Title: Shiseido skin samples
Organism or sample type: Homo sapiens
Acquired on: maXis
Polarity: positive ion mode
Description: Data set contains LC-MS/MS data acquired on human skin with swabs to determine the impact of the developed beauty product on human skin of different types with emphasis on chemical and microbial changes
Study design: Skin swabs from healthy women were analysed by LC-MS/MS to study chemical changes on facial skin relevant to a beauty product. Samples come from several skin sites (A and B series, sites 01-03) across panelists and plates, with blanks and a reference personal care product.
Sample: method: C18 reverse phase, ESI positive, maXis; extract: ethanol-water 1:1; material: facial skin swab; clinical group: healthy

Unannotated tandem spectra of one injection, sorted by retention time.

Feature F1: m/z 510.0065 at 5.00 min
dominant [over 50%] | 498.4873, 507.4976
intermediate [15 to 50%] | 89.0634, 109.1025, 131.0855, 147.1003, 167.0641, 177.1127, 178.1137, 220.0186, 247.0961, 314.0557, 322.0930, 322.8855, 390.4811, 417.2574, 423.8389, 429.2450, 438.1064, 451.4975, 460.2732, 480.4746, 489.1266, 498.9938, 499.5342, 507.2425, 507.3070, 508.5002

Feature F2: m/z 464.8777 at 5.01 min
dominant [over 50%] | 213.7916, 314.8705, 368.8921, 392.8307, 428.8639, 446.8661, 448.8694
intermediate [15 to 50%] | 103.0937, 207.0464, 257.1881, 263.9235, 286.8567, 314.8511, 321.8904, 324.3675, 325.0439, 348.8976, 350.8713, 372.3640, 385.9937, 394.8499, 395.8530, 421.1641, 429.8434, 456.1765, 462.2406, 463.1944, 464.8751

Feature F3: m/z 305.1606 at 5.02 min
dominant [over 50%] | 305.1581
minor [up to 15%] | 123.0778, 137.0932, 174.9857, 193.0063, 233.0686, 252.2460, 257.2743, 264.9229, 267.9135, 268.9002, 286.2690, 291.1141, 303.1817

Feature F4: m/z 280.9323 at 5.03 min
dominant [over 50%] | 211.9539, 269.9167
intermediate [15 to 50%] | 163.0291, 174.9789, 178.8913, 202.9462, 216.9115, 227.8849, 230.9405, 232.9371, 233.2683, 234.1225, 239.1006, 239.9518, 241.9105, 248.9378, 251.9107, 255.9347, 260.9277, 262.9270, 270.9050, 278.9184, 278.9402, 279.1461
minor [up to 15%] | 266.7917

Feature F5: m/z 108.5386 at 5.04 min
dominant [over 50%] | 98.5123
intermediate [15 to 50%] | 87.0066, 89.5074, 97.0283
minor [up to 15%] | 98.6088

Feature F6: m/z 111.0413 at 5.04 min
dominant [over 50%] | 79.0185, 97.0319, 100.0352
intermediate [15 to 50%] | 74.9777, 87.0062, 88.0208, 91.0260, 97.9891, 106.0138, 109.0165
minor [up to 15%] | 98.8660

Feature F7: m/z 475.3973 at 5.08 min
dominant [over 50%] | 240.2320, 475.3925
intermediate [15 to 50%] | 241.2373
minor [up to 15%] | 103.0753, 133.0840, 147.0999, 161.1160, 177.1164, 191.1274, 236.1687, 237.1734, 241.1269, 257.1503, 301.1763, 312.6884, 333.3249, 339.1508, 344.1702, 363.8083, 384.2343, 400.3654, 413.8621, 418.8236, 419.1390, 430.9151, 464.9102, 472.8349, 473.2668

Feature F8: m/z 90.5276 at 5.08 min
dominant [over 50%] | 88.0246
intermediate [15 to 50%] | 79.0204

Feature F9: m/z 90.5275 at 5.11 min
dominant [over 50%] | 88.0238
intermediate [15 to 50%] | 79.0167

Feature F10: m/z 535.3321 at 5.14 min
dominant [over 50%] | 535.3273
minor [up to 15%] | 99.0816, 103.0791, 117.0916, 136.0826, 165.1003, 175.1409, 177.0585, 177.1104, 221.1440, 225.0156, 239.1657, 262.9098, 267.1695, 317.1866, 341.7919, 361.1243, 380.8474, 396.9769, 419.8359, 429.8556, 449.2661, 459.4398, 469.2827, 491.8309, 532.3187, 532.8258, 533.3167

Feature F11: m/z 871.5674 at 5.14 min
dominant [over 50%] | 871.5565
minor [up to 15%] | 245.1434, 251.1873, 443.7943, 498.2519, 532.7882, 552.2755, 552.4366, 576.7588, 594.1990, 610.7401, 646.3294, 656.2625, 665.3835, 669.1920, 669.7123, 672.6774, 684.7031, 691.6753, 729.6594, 738.1581, 739.4296, 807.8794, 841.1909, 851.1779, 855.5480, 867.6161, 868.5567

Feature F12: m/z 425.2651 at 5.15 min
dominant [over 50%] | 425.2623
minor [up to 15%] | 87.0803, 89.0600, 178.1199, 212.9177, 233.0721, 249.1347, 270.8051, 275.1119, 281.1991, 293.8687, 299.9110, 307.2094, 322.8544, 322.8889, 332.8210, 338.8909, 389.8791, 396.2518, 398.8587, 407.3038, 409.1484, 409.8723, 416.7484, 417.2504, 417.8579, 421.2695, 422.7669

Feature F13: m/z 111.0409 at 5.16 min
dominant [over 50%] | 88.0228, 90.5258, 99.5322
intermediate [15 to 50%] | 81.5229, 88.5288, 98.5117, 108.5368
minor [up to 15%] | 92.9540, 92.9896, 99.6906

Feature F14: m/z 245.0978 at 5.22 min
dominant [over 50%] | 214.1429, 223.1520, 245.0983
intermediate [15 to 50%] | 107.0854, 110.9771, 135.0813, 178.0521, 187.0238, 191.0718, 203.1136, 221.1194, 227.0796, 232.1506, 236.9161
minor [up to 15%] | 215.1396

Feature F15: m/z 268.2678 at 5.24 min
dominant [over 50%] | 268.2655
minor [up to 15%] | 137.9995, 145.0834, 178.0652, 203.9274, 211.2078, 221.1565, 230.9291, 232.9252, 248.9410, 249.9249, 250.9369, 251.9023

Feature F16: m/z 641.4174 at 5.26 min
dominant [over 50%] | 103.0757, 117.0913, 639.3602
intermediate [15 to 50%] | 101.0606, 133.0883, 147.1006, 161.1191, 253.1598, 267.1796, 282.1841, 285.9050, 293.1982, 410.8429, 429.3778, 470.3020, 562.0625, 597.4371, 608.3704, 608.8745, 638.4070, 639.8582
minor [up to 15%] | 127.0748, 173.1192, 200.1016, 285.1628, 444.7147, 488.8313, 609.0672

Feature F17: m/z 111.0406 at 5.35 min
dominant [over 50%] | 90.5257, 99.5344
intermediate [15 to 50%] | 92.9874, 108.5387

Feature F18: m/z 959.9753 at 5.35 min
dominant [over 50%] | 959.9694
minor [up to 15%] | 325.2267, 387.1466, 421.2321, 528.3052, 594.3080, 611.2241, 661.0742, 665.7769, 683.1734, 726.3762, 749.8007, 750.6960, 753.1761, 775.5609, 795.3276, 818.3736, 849.6267, 849.7410, 868.5948, 876.6222, 893.1079, 906.6005, 917.9788, 938.9094, 953.3301, 956.5812, 956.6326

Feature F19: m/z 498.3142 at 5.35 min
dominant [over 50%] | 498.3088
minor [up to 15%] | 103.0758, 117.0918, 133.0894, 141.0934, 147.1024, 161.1158, 165.1073, 177.1143, 187.1151, 194.1086, 205.1377, 267.8497, 274.1755, 286.3589, 318.2107, 321.9259, 322.0150, 334.8223, 357.1145, 359.1972, 417.2494, 454.2033, 472.4828, 495.3040, 495.5442, 495.8068, 496.3079

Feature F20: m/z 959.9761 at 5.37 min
dominant [over 50%] | 959.9657
minor [up to 15%] | 446.1262, 471.2584, 480.1695, 490.0415, 493.3539, 627.8912, 655.2419, 671.3153, 681.7902, 695.7120, 708.7812, 743.7263, 756.3303, 784.6296, 795.6650, 808.0919, 810.9954, 833.1105, 835.7267, 844.0221, 874.6057, 901.6151, 905.6273, 906.6071, 938.9333, 944.0435, 950.0012

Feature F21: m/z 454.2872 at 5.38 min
dominant [over 50%] | 454.2827
intermediate [15 to 50%] | 117.0938, 451.7789
minor [up to 15%] | 103.0776, 168.1056, 170.0913, 175.1440, 175.9355, 185.9245, 191.1287, 205.1463, 219.1615, 240.1242, 271.1308, 276.1262, 297.9052, 305.1284, 324.8242, 333.8433, 342.1967, 344.8523, 351.8541, 362.3282, 362.7125, 363.3349, 365.2112, 437.9944, 451.2719

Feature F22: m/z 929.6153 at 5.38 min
dominant [over 50%] | 929.6023
minor [up to 15%] | 166.1566, 212.9176, 227.0570, 310.1797, 334.8503, 537.3118, 553.3620, 599.3793, 691.2217, 691.7191, 700.7291, 706.6484, 713.1299, 726.5059, 736.3282, 745.6911, 757.6516, 760.8064, 770.7390, 795.6613, 840.0943, 858.6199, 891.0455, 895.6304, 904.4056, 914.4101, 925.6456

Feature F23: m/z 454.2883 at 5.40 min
dominant [over 50%] | 454.2818
minor [up to 15%] | 117.0929, 127.0749, 133.0840, 149.0663, 161.1188, 166.9283, 175.1303, 196.1101, 197.1175, 213.1015, 221.0699, 221.1369, 244.1523, 251.9012, 270.1430, 285.8310, 342.7817, 342.8700, 347.0173, 373.2353, 378.8448, 387.2373, 416.2717, 431.2482, 434.3366, 451.2948, 451.7732

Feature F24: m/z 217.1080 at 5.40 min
dominant [over 50%] | 217.1062
intermediate [15 to 50%] | 105.0348, 215.0219
minor [up to 15%] | 160.9909, 167.0185, 179.0037, 184.0073, 195.0524, 195.1837, 197.0096, 198.9555, 204.0540

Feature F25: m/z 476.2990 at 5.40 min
dominant [over 50%] | 476.2953
intermediate [15 to 50%] | 117.0931, 147.1030, 158.0917
minor [up to 15%] | 89.0615, 103.0795, 133.0858, 179.1391, 235.9054, 251.0820, 260.1606, 261.1076, 283.9018, 315.1801, 382.8805, 386.8803, 401.8770, 402.8002, 409.8593, 410.8321, 413.8208, 428.8074, 434.2284, 473.2863, 473.7837

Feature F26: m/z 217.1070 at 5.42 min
dominant [over 50%] | 217.1043
intermediate [15 to 50%] | 105.0341
minor [up to 15%] | 83.0891, 138.9941, 157.0869, 162.0034, 167.0207, 174.9780, 195.0437, 200.9861, 215.0236, 215.1883

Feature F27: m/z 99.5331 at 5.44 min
dominant [over 50%] | 88.0230, 97.0295
intermediate [15 to 50%] | 91.0271
minor [up to 15%] | 88.9939

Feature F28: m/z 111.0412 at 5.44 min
dominant [over 50%] | 88.0250, 99.0130, 100.0372
intermediate [15 to 50%] | 74.9783, 79.0188, 87.0084, 97.0284

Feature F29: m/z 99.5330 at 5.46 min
dominant [over 50%] | 88.0236
intermediate [15 to 50%] | 97.0307
minor [up to 15%] | 79.0174, 91.0305

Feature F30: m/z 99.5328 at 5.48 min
dominant [over 50%] | 79.0184, 88.0229, 97.0290
minor [up to 15%] | 82.0173

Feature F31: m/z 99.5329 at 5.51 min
dominant [over 50%] | 88.0239
intermediate [15 to 50%] | 79.0185
minor [up to 15%] | 97.0276

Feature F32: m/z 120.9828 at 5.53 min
dominant [over 50%] | 84.9605, 102.9709
intermediate [15 to 50%] | 120.9802
minor [up to 15%] | 85.2781

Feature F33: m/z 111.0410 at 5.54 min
dominant [over 50%] | 88.0216, 99.5332, 108.5374
intermediate [15 to 50%] | 81.5203, 96.0088, 98.5146
minor [up to 15%] | 79.0173, 90.8552, 91.3196

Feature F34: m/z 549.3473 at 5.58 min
dominant [over 50%] | 549.3414
intermediate [15 to 50%] | 546.8590, 547.3484
minor [up to 15%] | 103.0725, 117.0902, 133.0881, 134.0904, 161.1221, 201.1282, 205.1246, 219.1559, 244.1776, 252.8775, 254.1504, 260.1539, 268.1582, 275.1613, 279.1095, 329.8843, 360.8734, 386.7204, 405.2529, 441.5074, 464.7773, 525.9951, 538.4370, 546.2969, 546.3357

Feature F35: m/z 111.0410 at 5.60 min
dominant [over 50%] | 88.0244, 97.0300
intermediate [15 to 50%] | 79.0214
minor [up to 15%] | 91.0275

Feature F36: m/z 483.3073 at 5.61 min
dominant [over 50%] | 481.2919, 483.3024
intermediate [15 to 50%] | 103.0732, 117.0923, 205.1391, 410.8384, 480.7912
minor [up to 15%] | 103.1147, 149.1309, 196.9041, 221.1384, 226.8976, 269.1029, 295.1130, 310.9108, 312.9064, 329.2055, 347.2012, 348.8654, 350.8712, 361.7690, 386.8862, 387.9553, 397.8219, 401.2579, 464.2263, 466.2212, 480.2724

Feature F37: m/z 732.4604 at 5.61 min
dominant [over 50%] | 732.4553
minor [up to 15%] | 117.0893, 147.1001, 177.1194, 265.1630, 270.2069, 271.2199, 366.2142, 388.2336, 417.0642, 464.8018, 467.7021, 538.8011, 543.5714, 546.8101, 557.1005, 568.0147, 578.7482, 610.7341, 642.0287, 647.3724, 654.9371, 709.3972, 711.2244, 728.9237, 729.4438, 729.9866, 730.1273

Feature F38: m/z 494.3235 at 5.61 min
dominant [over 50%] | 133.0871, 147.1001, 177.1126, 191.1233, 217.1075, 491.2971
intermediate [15 to 50%] | 87.0437, 118.0929, 123.0844, 161.1238, 187.9478, 193.2031, 207.0075, 232.9355, 251.0793, 301.1675, 314.8413, 317.8449, 326.1734, 347.8435, 390.8518, 421.2068, 424.0016, 447.2610, 449.1634, 459.4722, 461.3003, 479.8603

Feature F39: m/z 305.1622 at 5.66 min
dominant [over 50%] | 195.0231, 212.2301, 213.2407, 247.1072, 262.9326, 278.1143, 280.1487, 285.0683, 286.9287
intermediate [15 to 50%] | 91.0560, 119.0853, 132.0875, 231.2728

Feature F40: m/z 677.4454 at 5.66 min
dominant [over 50%] | 117.0901, 147.1026, 483.2991, 644.4066, 675.4024, 675.8985
intermediate [15 to 50%] | 101.0977, 161.1176, 175.1293, 191.1265, 199.0777, 217.1071, 244.1226, 295.1811, 317.0021, 327.1462, 332.1011, 349.1863, 405.7947, 418.8431, 462.8131, 486.7965, 487.4340, 507.3451, 544.2904, 544.4371, 571.4205, 598.3365

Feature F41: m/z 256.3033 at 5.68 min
dominant [over 50%] | 256.3000
minor [up to 15%] | 132.9674, 135.1197, 173.1368, 185.9091, 212.9237, 214.9431, 232.1122, 236.9490, 240.1758, 243.9510, 248.9398

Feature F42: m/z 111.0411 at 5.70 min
dominant [over 50%] | 88.0222, 97.0301
intermediate [15 to 50%] | 99.0108, 100.0347
minor [up to 15%] | 100.9640

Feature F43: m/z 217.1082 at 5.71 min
dominant [over 50%] | 217.1069
intermediate [15 to 50%] | 194.1137
minor [up to 15%] | 98.0320, 116.0003, 120.0551, 128.0045, 134.0105, 146.0136, 157.0821, 164.0202, 171.0312, 176.1260, 176.9700, 183.1763, 187.0398, 194.1944, 199.9960, 205.0527, 205.0937, 209.0701, 215.1292

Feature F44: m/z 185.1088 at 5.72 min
dominant [over 50%] | 182.0356
intermediate [15 to 50%] | 86.0178, 97.9907, 100.0270, 117.0034, 121.1032, 133.9531, 133.9794, 142.0186, 142.9815, 164.0284, 165.0947, 167.2076, 168.0139, 177.1177, 180.0701, 183.1019, 183.1743, 183.2043
minor [up to 15%] | 95.0853, 155.9876, 166.8635

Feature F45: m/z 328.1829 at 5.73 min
dominant [over 50%] | 328.1790
intermediate [15 to 50%] | 266.1764, 284.1912, 302.1979
minor [up to 15%] | 147.0755, 165.1642, 239.1288, 259.1595, 264.1806, 265.1649, 266.9507, 267.1834, 273.8902, 279.1779, 285.1943, 287.1370, 295.1779, 302.3705, 303.2090, 304.2354, 308.9089, 310.0435, 310.1653, 310.3231, 310.8289, 320.2122, 321.2173, 326.3405

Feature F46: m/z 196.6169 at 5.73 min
dominant [over 50%] | 182.0348, 194.1148
intermediate [15 to 50%] | 84.9610, 85.0998, 110.1068, 116.0025, 128.0019, 134.0163, 146.0131, 147.9767, 164.0231, 165.1111, 180.0087, 182.0985, 183.1642, 184.1781, 187.0329, 189.1234, 192.1095, 192.9810
minor [up to 15%] | 97.9894, 98.0260, 177.9787, 182.8674, 185.1125, 187.8260

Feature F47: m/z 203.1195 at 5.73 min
dominant [over 50%] | 135.0101, 164.0246, 182.0297, 185.1042, 199.9961
intermediate [15 to 50%] | 154.9843, 189.0405
minor [up to 15%] | 192.8270

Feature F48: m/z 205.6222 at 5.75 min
dominant [over 50%] | 182.0327, 194.1080
intermediate [15 to 50%] | 95.0846, 97.9935, 108.9933, 110.1079, 113.9680, 128.0036, 146.0121, 164.0264, 169.0304, 170.9597, 183.1776, 185.1041, 185.1778, 185.8905, 187.0372, 192.1033, 196.0627, 200.0478
minor [up to 15%] | 85.1037, 109.1018, 109.9919, 134.0108, 149.9832, 165.0967, 183.0454, 186.8427

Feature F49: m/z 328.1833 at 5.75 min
dominant [over 50%] | 302.2012, 328.1787
intermediate [15 to 50%] | 284.1895
minor [up to 15%] | 120.0152, 194.9471, 215.0693, 240.1613, 241.1429, 248.9401, 258.1705, 261.1686, 266.1797, 267.1859, 269.8590, 278.1214, 285.1983, 292.8224, 292.8946, 298.1587, 300.1842, 302.2481, 303.2024, 308.9115, 310.1675, 310.3620, 319.0508, 319.6910, 320.2042

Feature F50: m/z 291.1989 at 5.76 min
dominant [over 50%] | 146.0152, 156.9890, 175.0741, 183.1741, 215.8823, 215.9064, 218.0769, 218.1228, 228.0513, 241.1595, 253.0753, 254.9138, 263.9150, 266.1780, 268.2096, 268.8744, 272.2212, 274.1811, 281.0690, 284.1786
intermediate [15 to 50%] | 85.1028, 232.9222, 235.0591, 266.9507, 274.1317, 289.1369

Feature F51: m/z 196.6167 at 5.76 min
dominant [over 50%] | 182.0337
intermediate [15 to 50%] | 146.0167, 174.0610, 174.1047, 178.9432, 183.1761, 187.0412
minor [up to 15%] | 97.9879, 109.0604, 116.0031, 150.0044, 160.9626, 164.0221, 179.9934, 183.1002, 186.0275, 188.0454, 191.0051, 192.1195, 194.9867, 195.0610
